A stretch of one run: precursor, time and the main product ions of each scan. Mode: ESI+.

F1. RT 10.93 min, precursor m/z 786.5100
> '107.965': 101
> '184.073': 1000
> '311.295': 79
> '486.266': 51
> '584.629': 44
> '700.918': 86

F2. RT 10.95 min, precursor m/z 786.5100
> '184.018': 500
> '311.340': 102
> '350.230': 109
> '424.297': 119
> '446.826': 116
> '459.440': 110
> '486.398': 150
> '701.026': 1000
> '702.156': 249
> '704.063': 174
> '705.021': 967
> '712.330': 107
> '718.119': 102
> '726.577': 315
> '727.705': 127
> '768.633': 644
> '769.583': 914
> '777.554': 96

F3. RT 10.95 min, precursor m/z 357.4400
> '356.432': 126
> '357.146': 86
> '357.307': 6
> '357.330': 5
> '357.349': 6
> '357.438': 1000

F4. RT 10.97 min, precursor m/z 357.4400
> '112.987': 102
> '122.912': 132
> '169.023': 148
> '209.061': 140
> '223.213': 88
> '225.037': 169
> '227.183': 75
> '257.062': 81
> '265.161': 192
> '269.108': 266
> '283.181': 224
> '297.057': 213
> '299.226': 113
> '311.243': 184
> '315.220': 90
> '321.168': 158
> '339.248': 1000
> '340.253': 214

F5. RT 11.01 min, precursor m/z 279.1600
> '95.083': 111
> '109.148': 86
> '123.063': 110
> '137.095': 95
> '148.986': 234
> '151.057': 102
> '165.119': 150
> '167.013': 248
> '179.082': 79
> '195.134': 109
> '205.022': 1000
> '209.155': 136
> '219.144': 160
> '221.259': 100
> '223.145': 101
> '233.194': 124
> '243.162': 358
> '261.192': 997

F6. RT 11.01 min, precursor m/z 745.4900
> '163.111': 44
> '184.073': 331
> '219.174': 1000
> '329.243': 42

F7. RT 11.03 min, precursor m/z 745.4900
> '203.162': 66
> '219.146': 1000
> '672.397': 105
> '685.537': 58
> '687.500': 52
> '727.750': 215
> '728.550': 312

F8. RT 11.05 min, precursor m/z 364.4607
> '109.044': 101
> '123.046': 134
> '133.000': 74
> '203.121': 100
> '247.217': 67
> '251.166': 117
> '265.185': 74
> '276.272': 99
> '277.311': 156
> '303.990': 126
> '305.197': 206
> '307.336': 194
> '319.252': 87
> '321.267': 98
> '323.373': 381
> '329.255': 192
> '346.295': 407
> '347.297': 1000

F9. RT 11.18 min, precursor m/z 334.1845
> '97.031': 365
> '99.058': 173
> '101.013': 503
> '109.094': 196
> '110.984': 125
> '113.073': 277
> '115.040': 377
> '124.927': 180
> '131.038': 179
> '149.005': 224
> '157.058': 172
> '167.052': 232
> '169.032': 407
> '171.032': 400
> '204.260': 135
> '299.146': 433
> '316.280': 487
> '317.185': 1000

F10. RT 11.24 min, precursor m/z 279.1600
> '109.134': 66
> '123.033': 92
> '137.173': 95
> '148.961': 444
> '151.103': 82
> '165.204': 76
> '166.995': 637
> '191.089': 115
> '195.034': 73
> '205.032': 1000
> '209.204': 83
> '219.133': 167
> '221.160': 124
> '223.264': 165
> '233.146': 85
> '237.241': 72
> '243.291': 273
> '261.211': 812

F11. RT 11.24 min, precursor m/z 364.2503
> '97.893': 326
> '99.044': 841
> '101.059': 398
> '102.024': 348
> '109.100': 518
> '139.074': 408
> '145.051': 490
> '162.179': 342
> '169.084': 457
> '191.069': 425
> '203.052': 1000
> '269.171': 402
> '344.952': 353
> '346.196': 666

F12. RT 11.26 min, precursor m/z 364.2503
> '99.121': 91
> '100.964': 86
> '123.084': 92
> '156.984': 154
> '169.109': 78
> '203.095': 81
> '265.227': 105
> '277.173': 125
> '301.078': 124
> '304.261': 85
> '305.213': 156
> '319.359': 76
> '320.264': 91
> '323.218': 1000
> '329.231': 241
> '345.317': 91
> '346.297': 606
> '347.189': 708

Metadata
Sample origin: Homo sapiens
Mass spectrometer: LTQ Velos ETD
Sample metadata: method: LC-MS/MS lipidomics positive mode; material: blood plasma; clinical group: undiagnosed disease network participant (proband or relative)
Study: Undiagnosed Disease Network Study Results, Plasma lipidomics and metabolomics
